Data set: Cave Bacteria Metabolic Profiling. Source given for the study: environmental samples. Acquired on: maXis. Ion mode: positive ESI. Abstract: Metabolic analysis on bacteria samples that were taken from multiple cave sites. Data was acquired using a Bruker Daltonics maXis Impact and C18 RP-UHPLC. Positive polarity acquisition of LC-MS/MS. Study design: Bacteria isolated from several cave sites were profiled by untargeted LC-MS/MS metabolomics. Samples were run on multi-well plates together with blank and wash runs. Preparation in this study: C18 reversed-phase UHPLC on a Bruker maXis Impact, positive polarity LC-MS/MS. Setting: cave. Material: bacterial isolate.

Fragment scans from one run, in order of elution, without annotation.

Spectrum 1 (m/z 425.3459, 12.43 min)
Product m/z;Int. [%]
425.345;100
343.226;11
311.067;11
288.197;9
288.160;9
263.106;10
259.117;9
240.096;9
229.094;10
217.029;9
215.029;9
214.860;9
213.046;9
213.016;9
209.058;9
203.019;9
199.019;10
195.060;15
188.997;15
188.020;9
185.000;15
183.041;9
181.046;11
176.996;14
172.980;15
170.990;13
162.147;9
161.008;9
160.985;9
155.037;17
153.013;9
144.101;9
129.970;9
118.962;13
116.973;11
97.099;10

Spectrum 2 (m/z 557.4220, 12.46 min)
Product m/z;Int. [%]
557.420;100
555.511;7
555.372;6
555.267;8
553.236;5
499.283;8
497.362;7
486.188;5
483.373;7
462.308;8
420.206;6
397.207;7
389.221;8
377.256;6
371.131;6
355.172;6
354.967;6
351.158;7
342.242;7
327.216;12
325.170;6
323.023;7
309.136;7
305.168;7
303.174;5
295.950;6
293.183;6
287.146;7
281.175;8
255.049;7
244.161;6
233.072;6
217.183;7
176.056;9
155.001;6
134.892;7

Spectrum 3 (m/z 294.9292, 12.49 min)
Product m/z;Int. [%]
281.215;6
278.127;6
270.986;7
254.271;6
249.960;7
247.954;10
231.945;15
230.954;7
229.952;19
228.841;7
225.158;6
213.940;6
211.941;19
185.963;7
158.959;6
149.089;6
138.085;6
136.077;6
135.972;9
133.971;16
127.954;7
126.962;8
121.953;17
120.952;6
119.952;38
119.083;6
118.963;8
117.956;100
117.872;7
116.964;11
115.960;96
98.962;9
97.951;6
90.974;6
87.928;6
76.931;7

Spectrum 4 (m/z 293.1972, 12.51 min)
Product m/z;Int. [%]
291.264;7
291.218;10
291.140;6
280.139;10
264.091;5
256.977;6
249.954;6
247.964;16
247.163;6
245.002;6
244.868;5
237.846;8
232.903;8
231.942;14
229.949;33
213.936;7
211.941;15
185.960;8
159.977;8
153.111;11
145.090;6
137.096;7
135.966;9
133.970;13
128.961;10
122.923;9
119.951;36
118.960;7
117.954;57
116.974;9
115.960;100
111.056;10
108.926;14
100.954;7
98.954;9
94.069;10

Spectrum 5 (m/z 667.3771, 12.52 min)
Product m/z;Int. [%]
667.376;100
665.406;29
664.574;9
664.455;9
641.416;8
633.101;8
629.371;9
612.294;8
581.259;8
579.334;8
530.416;8
523.463;8
506.762;9
467.316;8
467.282;12
438.185;8
437.184;8
415.079;9
375.215;8
366.134;8
365.171;8
344.213;9
341.192;10
339.145;7
329.236;12
317.168;9
315.174;7
313.290;8
311.284;8
301.194;7
299.114;9
283.245;10
283.101;9
247.007;9
196.088;9
184.974;10

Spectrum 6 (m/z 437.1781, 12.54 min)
Product m/z;Int. [%]
437.177;100
435.308;8
419.277;7
393.270;6
371.203;6
369.221;6
353.190;6
351.172;6
337.109;6
330.232;6
328.208;6
327.221;8
326.213;6
303.109;12
299.155;7
283.124;7
271.094;6
264.145;6
259.078;7
237.087;6
229.070;6
223.942;7
203.010;6
201.014;7
199.111;7
193.008;6
184.199;7
183.054;6
175.002;15
173.010;6
156.974;6
144.987;6
116.973;6
99.971;6
98.956;6
93.065;7

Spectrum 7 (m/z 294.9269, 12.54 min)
Product m/z;Int. [%]
293.195;5
293.139;7
277.099;5
270.185;5
269.173;4
263.122;6
247.958;8
235.071;5
231.937;6
229.948;14
215.933;6
213.931;6
211.937;13
209.086;5
197.954;7
195.957;6
193.101;7
181.080;4
180.981;5
168.983;5
153.956;6
141.065;5
139.105;6
136.973;6
133.969;15
129.137;6
126.960;4
125.978;7
119.950;30
118.957;4
117.955;100
116.966;13
115.989;7
115.960;95
99.963;5
97.954;6

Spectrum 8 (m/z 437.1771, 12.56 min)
Product m/z;Int. [%]
437.177;100
435.309;6
434.320;5
433.743;5
406.137;6
393.089;6
391.239;6
391.195;7
377.124;5
352.167;6
347.205;6
327.203;6
325.210;5
315.154;7
314.149;6
313.164;8
311.151;6
307.191;6
265.170;6
243.083;6
227.049;6
209.144;6
209.095;5
205.042;6
196.999;6
191.038;8
189.153;5
189.010;6
175.002;6
173.006;6
170.997;6
167.038;6
166.024;7
155.016;6
137.131;7
111.109;6

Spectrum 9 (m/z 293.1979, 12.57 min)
Product m/z;Int. [%]
291.259;6
277.199;5
249.957;6
249.189;4
247.960;7
235.202;5
229.951;18
213.931;5
211.940;4
211.120;5
211.074;5
198.864;5
197.857;6
195.954;7
185.962;5
182.187;6
177.101;6
172.079;5
170.973;4
164.119;5
162.119;7
158.961;5
155.945;5
146.052;5
135.923;5
133.968;21
126.962;4
126.059;6
122.960;5
120.956;7
118.955;6
117.955;72
117.895;5
116.966;17
115.960;100
115.858;5

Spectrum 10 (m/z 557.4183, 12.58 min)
Product m/z;Int. [%]
557.420;100
555.261;8
555.209;10
554.526;13
554.254;8
535.289;8
511.408;7
495.832;7
489.246;9
487.335;9
445.201;10
415.164;9
414.856;8
405.997;7
377.267;7
373.217;8
369.145;9
359.083;9
355.988;8
347.116;7
343.213;9
338.098;10
329.160;10
327.220;11
323.172;7
313.195;7
303.222;9
293.056;10
279.088;8
261.108;7
251.041;8
224.073;7
219.061;9
205.045;10
113.106;12
111.109;10

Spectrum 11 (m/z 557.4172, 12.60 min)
Product m/z;Int. [%]
557.417;100
551.295;6
531.396;6
513.149;6
499.503;7
491.164;8
489.126;6
487.146;6
469.286;6
467.255;8
465.084;6
453.180;7
446.174;8
387.125;8
362.045;8
355.202;8
335.202;8
326.205;7
325.208;6
323.193;6
302.136;8
274.880;7
273.100;6
261.107;7
255.045;6
252.959;6
248.020;8
242.080;6
233.066;9
231.014;6
225.106;6
199.021;6
186.890;6
162.988;6
90.972;12
83.082;10

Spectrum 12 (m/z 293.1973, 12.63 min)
Product m/z;Int. [%]
291.146;8
280.125;7
264.094;7
252.106;6
249.947;6
248.204;7
231.936;8
230.956;8
229.949;6
216.869;9
213.933;13
211.941;18
201.152;6
198.956;7
196.968;12
189.973;6
185.952;9
179.167;8
158.953;11
149.086;6
140.977;6
135.961;6
133.969;22
128.954;8
126.964;5
122.959;6
121.948;6
119.950;6
118.958;9
117.956;30
116.967;6
115.960;100
98.960;8
97.948;6
90.977;11
74.936;9

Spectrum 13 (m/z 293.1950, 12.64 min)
Product m/z;Int. [%]
291.260;8
291.195;5
254.964;9
254.276;7
253.104;6
252.975;6
251.097;5
249.129;6
239.886;5
234.197;7
231.941;7
229.953;13
218.123;9
215.168;7
213.937;9
211.935;10
209.052;5
206.856;9
205.156;7
199.108;7
174.082;5
163.102;8
159.964;5
158.955;5
147.072;8
134.970;4
133.974;13
126.961;7
121.063;6
119.972;7
119.949;16
117.955;81
116.967;6
116.109;5
115.960;100
97.948;9

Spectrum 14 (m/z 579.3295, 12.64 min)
Product m/z;Int. [%]
579.328;100
577.584;7
577.287;8
531.385;8
513.352;7
447.111;8
444.120;8
421.245;7
411.200;8
387.082;10
373.217;11
373.077;11
365.119;8
363.173;7
345.214;7
343.209;8
328.220;17
325.126;9
319.125;8
311.937;8
301.204;7
301.125;10
295.002;7
283.248;8
281.131;10
274.182;7
264.135;7
263.148;8
259.088;7
255.040;8
207.016;8
205.090;7
203.060;10
181.075;10
178.009;8
90.977;12

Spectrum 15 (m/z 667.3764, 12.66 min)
Product m/z;Int. [%]
667.379;100
607.468;8
553.257;8
549.477;12
537.480;9
486.361;9
450.489;7
439.295;10
437.190;7
424.190;9
422.208;9
396.251;10
383.017;9
373.225;15
369.191;11
367.173;8
359.214;7
343.212;13
340.258;10
340.152;9
335.137;9
329.236;10
326.910;8
316.185;9
313.198;9
311.275;10
301.128;8
286.223;11
239.108;11
229.072;7
219.108;8
193.096;8
162.990;9
158.963;10
109.096;12
107.965;7

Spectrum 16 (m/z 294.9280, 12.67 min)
Product m/z;Int. [%]
293.179;10
266.158;8
250.946;7
247.960;12
247.197;7
238.128;8
237.163;9
231.942;16
230.941;10
229.991;8
229.945;16
222.107;9
219.011;8
213.934;14
212.938;8
211.940;12
207.165;8
206.896;12
191.173;7
158.965;11
136.963;7
135.966;8
133.969;14
133.896;8
126.962;9
125.962;9
121.947;8
119.951;48
118.960;17
117.957;92
116.962;22
115.960;100
109.094;9
99.967;9
99.943;10
84.039;10

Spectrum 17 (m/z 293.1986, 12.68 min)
Product m/z;Int. [%]
293.196;8
291.279;8
257.006;6
254.270;7
249.961;7
247.959;16
245.108;7
236.857;7
234.882;7
233.064;7
231.942;14
229.988;8
229.950;22
219.084;9
218.088;7
212.947;11
211.940;15
196.963;8
196.079;9
189.000;7
187.990;6
168.007;6
158.961;7
152.109;10
151.106;9
137.091;7
135.113;8
133.970;23
126.964;7
125.958;8
119.951;8
117.956;65
116.964;20
115.960;100
102.121;8
98.960;7

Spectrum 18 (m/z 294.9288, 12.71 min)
Product m/z;Int. [%]
293.128;8
280.099;8
264.129;8
263.131;6
257.108;6
254.269;7
253.158;6
249.952;12
247.910;5
241.094;6
231.939;5
229.948;22
213.937;22
212.941;5
211.941;11
206.759;6
198.125;5
195.098;6
183.167;7
171.978;5
161.952;6
158.959;7
156.987;6
148.977;8
137.963;7
135.965;7
133.970;14
125.959;8
119.952;16
118.961;14
117.954;100
116.982;8
116.967;6
115.961;73
76.929;8
50.977;8

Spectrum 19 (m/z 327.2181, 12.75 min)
Product m/z;Int. [%]
327.218;100
325.201;14
271.123;5
261.884;9
256.882;6
254.241;5
253.898;6
251.900;11
250.200;5
245.872;9
244.886;8
243.872;7
238.868;5
235.889;8
234.893;7
233.890;18
230.859;6
222.862;7
220.862;5
217.878;9
216.883;12
215.882;20
210.878;10
207.091;5
205.877;5
204.859;10
202.861;9
194.859;7
192.865;5
189.000;6
170.991;6
118.964;12
117.954;7
116.966;16
115.958;13
98.960;5

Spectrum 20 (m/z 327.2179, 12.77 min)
Product m/z;Int. [%]
327.218;100
325.202;15
302.768;5
263.880;12
261.884;8
257.883;7
256.880;9
253.896;7
245.877;10
243.875;13
238.872;5
235.886;15
234.893;7
233.892;14
230.861;7
228.883;7
220.861;12
219.868;5
217.962;4
217.879;11
216.883;12
215.882;9
210.878;10
202.858;5
197.859;5
194.860;5
193.010;5
192.869;10
190.870;5
176.850;7
171.993;5
162.995;5
159.076;5
131.066;5
116.966;13
115.960;15

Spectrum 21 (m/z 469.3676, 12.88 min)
Product m/z;Int. [%]
469.367;100
466.510;7
423.322;4
421.245;6
402.490;5
375.229;4
357.170;5
354.145;4
337.161;5
335.139;5
334.942;5
331.210;5
327.217;5
313.123;4
311.279;5
295.151;5
290.956;5
283.109;6
274.797;5
217.030;4
203.008;5
199.016;5
187.999;6
187.036;5
186.997;5
184.999;4
184.977;5
173.987;5
172.984;7
170.985;5
168.987;5
168.891;4
158.957;5
135.080;4
116.979;5
100.104;5

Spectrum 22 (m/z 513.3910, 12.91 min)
Product m/z;Int. [%]
513.391;100
501.319;4
467.154;4
448.286;5
447.260;4
445.316;4
445.114;4
408.773;5
397.270;4
377.241;4
365.185;4
355.170;4
354.242;4
349.138;5
343.201;12
325.167;5
314.080;4
299.204;5
297.200;4
296.953;5
291.043;4
283.254;5
280.107;4
260.855;5
256.249;6
246.172;5
237.869;5
213.084;5
213.000;5
210.210;5
209.065;5
195.100;4
194.969;4
189.157;5
184.889;4
146.909;4

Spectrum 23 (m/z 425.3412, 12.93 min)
Product m/z;Int. [%]
425.341;100
336.180;6
263.185;5
241.057;5
240.027;7
237.113;6
205.010;6
199.012;5
193.011;6
190.996;8
189.053;5
183.185;5
178.980;6
174.985;13
173.000;10
171.027;6
170.988;9
169.020;5
168.989;5
167.032;9
163.023;5
158.991;8
158.029;5
155.007;10
154.985;9
150.970;6
148.982;5
147.004;7
145.017;5
143.990;5
141.013;5
139.999;6
130.992;13
118.959;8
116.978;7
115.958;5

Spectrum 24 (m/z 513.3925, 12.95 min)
Product m/z;Int. [%]
513.392;100
510.510;5
492.339;5
454.283;5
444.130;4
443.347;4
431.788;5
391.221;4
382.129;4
381.787;4
381.288;4
360.132;4
349.183;4
344.208;4
343.212;6
343.144;5
338.137;4
327.220;8
318.776;6
293.140;4
283.252;7
275.080;4
261.177;5
258.262;4
257.263;4
256.261;5
231.046;5
211.012;4
196.925;4
191.021;5
184.969;5
182.954;4
162.984;4
146.907;5
124.115;5
101.075;4

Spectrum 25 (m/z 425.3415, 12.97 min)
Product m/z;Int. [%]
425.342;100
359.194;14
357.173;10
341.180;14
313.193;8
292.055;8
257.078;9
215.056;7
213.031;11
211.136;7
203.013;7
201.019;6
200.017;6
199.019;11
191.015;9
190.990;8
188.996;18
187.025;6
186.011;7
185.001;17
184.975;9
183.040;7
181.012;6
176.983;8
174.987;8
163.016;6
162.982;6
158.966;10
147.005;7
140.976;7
130.994;8
126.963;7
121.097;7
118.974;7
116.969;16
101.071;7

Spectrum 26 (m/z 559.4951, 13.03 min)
Product m/z;Int. [%]
559.495;100
557.414;59
556.424;6
541.498;6
537.970;7
516.086;5
512.359;6
499.256;5
446.067;5
430.801;5
423.223;6
422.304;9
422.222;7
373.216;7
372.976;5
357.192;8
355.208;6
354.961;5
327.212;17
299.040;6
291.217;6
291.176;8
289.124;7
252.105;5
249.938;9
246.057;7
234.071;7
233.892;5
233.070;8
233.032;7
232.972;6
229.068;6
192.000;6
159.000;5
144.107;7
90.971;8

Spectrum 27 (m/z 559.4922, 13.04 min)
Product m/z;Int. [%]
559.494;100
557.415;67
557.348;5
555.201;5
530.129;5
515.418;4
515.021;5
513.934;6
511.320;5
457.800;4
449.415;4
447.084;4
425.127;5
419.205;6
414.234;5
391.118;4
359.229;6
355.174;4
352.042;4
346.703;5
344.215;4
343.218;4
341.192;5
329.226;4
328.210;5
317.127;6
301.202;4
293.201;5
291.104;5
288.925;6
287.140;5
275.111;5
255.045;6
233.066;11
135.071;5
90.975;5

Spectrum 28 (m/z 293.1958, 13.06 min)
Product m/z;Int. [%]
291.261;10
291.223;11
291.189;6
291.125;7
270.974;9
267.182;7
263.140;7
261.167;8
255.128;7
252.970;7
251.125;7
247.958;7
240.880;7
231.941;7
229.948;19
229.209;8
216.865;9
211.938;18
186.091;8
158.958;8
156.973;10
153.122;9
135.980;8
135.963;6
133.971;24
133.925;7
126.964;6
121.958;9
121.093;8
119.951;15
117.955;51
116.965;20
115.959;100
98.959;10
90.926;6
74.937;7

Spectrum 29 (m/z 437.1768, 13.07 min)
Product m/z;Int. [%]
437.177;100
435.158;24
421.182;10
388.901;12
388.353;11
369.220;11
369.193;9
367.176;10
351.174;10
343.211;9
327.212;12
325.265;13
313.201;11
293.198;10
285.175;11
271.093;16
270.305;16
267.014;11
253.050;10
245.157;10
243.060;10
242.280;12
241.060;10
231.065;10
228.065;10
209.080;12
204.018;9
201.002;12
192.105;12
185.005;18
174.988;14
171.110;15
149.050;13
145.909;12
117.953;10
100.965;12

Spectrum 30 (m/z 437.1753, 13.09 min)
Product m/z;Int. [%]
437.176;100
435.311;11
434.448;5
407.153;6
397.255;6
373.203;5
371.189;6
358.125;6
326.193;5
318.779;5
313.155;6
311.142;6
303.109;7
301.216;5
301.137;8
300.951;8
299.123;6
283.159;6
269.100;6
255.039;6
251.181;6
245.057;7
205.109;6
192.968;6
187.023;8
183.040;7
177.979;6
173.011;8
171.021;5
170.025;6
168.032;5
167.031;6
154.012;6
149.011;6
117.959;8
81.072;6

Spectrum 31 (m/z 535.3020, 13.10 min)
Product m/z;Int. [%]
535.305;100
533.344;11
532.372;10
471.780;9
447.206;9
430.154;10
415.791;14
409.792;12
408.777;16
397.136;12
381.787;19
371.204;13
370.156;10
363.780;13
343.211;13
334.790;11
331.184;11
302.200;12
301.193;11
299.304;17
299.112;13
284.922;9
282.271;35
281.283;20
277.111;9
272.928;9
260.121;14
243.200;11
233.064;11
204.051;11
203.022;10
200.059;10
188.032;11
184.063;14
181.045;9
113.131;10

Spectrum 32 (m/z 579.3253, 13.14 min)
Product m/z;Int. [%]
579.325;100
577.385;9
577.325;9
558.384;9
553.300;10
541.302;9
533.322;9
532.377;7
498.371;7
493.056;10
445.056;10
440.220;10
420.201;9
375.224;10
375.020;7
374.222;8
373.211;22
373.093;10
371.168;12
365.192;11
344.215;12
343.218;12
328.213;12
327.211;25
327.169;13
311.295;10
304.349;9
301.200;9
296.193;11
295.054;11
262.968;9
255.048;8
214.928;8
184.878;10
183.085;7
140.976;8

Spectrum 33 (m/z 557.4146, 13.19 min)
Product m/z;Int. [%]
557.414;100
555.495;9
555.307;9
515.873;8
429.296;7
411.160;8
391.302;8
389.060;7
379.293;6
376.245;6
375.073;9
373.208;13
372.211;7
356.211;7
351.232;7
344.415;7
343.207;18
339.184;6
327.210;9
325.202;6
321.228;8
315.176;8
309.093;8
305.206;10
299.114;8
297.110;6
291.199;8
281.145;8
277.018;7
255.049;9
233.066;14
203.061;8
203.018;11
184.883;9
158.959;7
133.077;8

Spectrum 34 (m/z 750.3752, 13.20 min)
Product m/z;Int. [%]
732.661;4
714.074;4
712.354;10
711.351;63
710.506;4
710.354;58
709.461;4
709.350;100
708.967;4
694.326;6
663.091;4
644.631;4
591.293;4
543.099;4
474.148;3
443.126;3
437.180;5
437.147;3
430.145;3
354.967;4
347.139;3
343.208;4
335.054;3
248.196;3
226.105;4
144.983;3

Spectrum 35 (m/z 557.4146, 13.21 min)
Product m/z;Int. [%]
557.412;100
555.523;9
555.411;10
486.243;8
475.070;10
472.133;9
461.171;8
443.216;8
399.122;9
393.152;8
391.164;9
391.129;11
382.249;11
377.244;8
373.229;8
369.192;7
356.996;8
350.247;10
350.182;7
349.045;7
339.131;10
325.202;12
323.141;7
295.953;11
289.140;9
289.106;7
288.147;9
276.029;9
257.138;10
257.023;7
255.056;11
233.080;10
233.059;11
228.995;13
227.023;9
115.958;9

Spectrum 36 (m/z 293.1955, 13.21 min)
Product m/z;Int. [%]
291.287;7
291.253;6
291.145;7
290.213;6
269.115;7
263.100;7
262.160;8
254.274;11
253.153;7
249.947;7
248.140;5
247.959;7
237.847;4
237.082;7
233.846;4
231.944;7
229.949;12
225.120;5
212.951;5
211.938;11
195.094;6
191.135;4
182.840;7
180.996;7
148.952;5
135.965;6
134.990;7
133.969;9
119.949;6
118.959;6
117.954;100
116.965;9
115.960;85
98.957;8
88.077;5
78.931;8

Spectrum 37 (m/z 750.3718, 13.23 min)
Product m/z;Int. [%]
748.288;3
712.353;17
711.349;45
710.354;39
709.349;100
679.401;3
427.124;3
407.806;3
373.218;6
366.207;3
359.155;3
356.107;3
343.209;3
319.773;3
120.964;3

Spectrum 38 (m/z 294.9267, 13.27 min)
Product m/z;Int. [%]
293.167;9
252.259;6
249.961;10
247.955;15
244.155;9
231.944;17
229.948;35
213.927;8
213.096;6
211.939;24
198.017;7
195.950;8
180.996;11
176.989;8
170.089;9
167.980;7
164.993;10
145.957;6
136.965;9
136.075;9
135.965;17
134.974;14
133.970;12
127.968;9
126.964;10
126.927;7
122.964;8
121.950;9
119.952;31
118.957;9
117.954;100
116.967;24
115.959;89
99.947;8
98.979;9
98.957;7

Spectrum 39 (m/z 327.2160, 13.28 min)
Product m/z;Int. [%]
327.216;100
325.256;4
281.893;5
261.882;8
259.867;6
256.912;5
256.886;6
245.867;7
244.875;4
243.871;4
240.864;5
240.825;5
235.889;5
234.891;12
233.889;12
232.841;9
231.902;4
230.858;11
228.888;5
222.852;7
220.857;10
217.872;6
216.876;7
215.881;12
210.875;8
202.859;6
195.858;5
192.866;9
156.009;4
133.969;4
126.963;4
116.967;7
115.958;6
110.982;5
94.971;4
62.085;5

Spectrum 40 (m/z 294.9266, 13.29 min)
Product m/z;Int. [%]
275.189;8
265.100;5
256.259;6
253.106;11
252.957;5
252.149;6
247.959;8
247.115;6
231.940;7
229.947;24
227.021;6
213.937;10
211.938;22
207.126;6
207.015;6
197.124;6
191.130;6
185.961;5
158.961;7
147.109;7
142.114;6
136.960;6
135.964;10
133.967;10
125.955;8
119.973;8
119.952;13
117.955;100
116.966;13
115.959;90
115.838;9
104.938;9
98.960;5
97.952;8
78.929;9
49.034;6
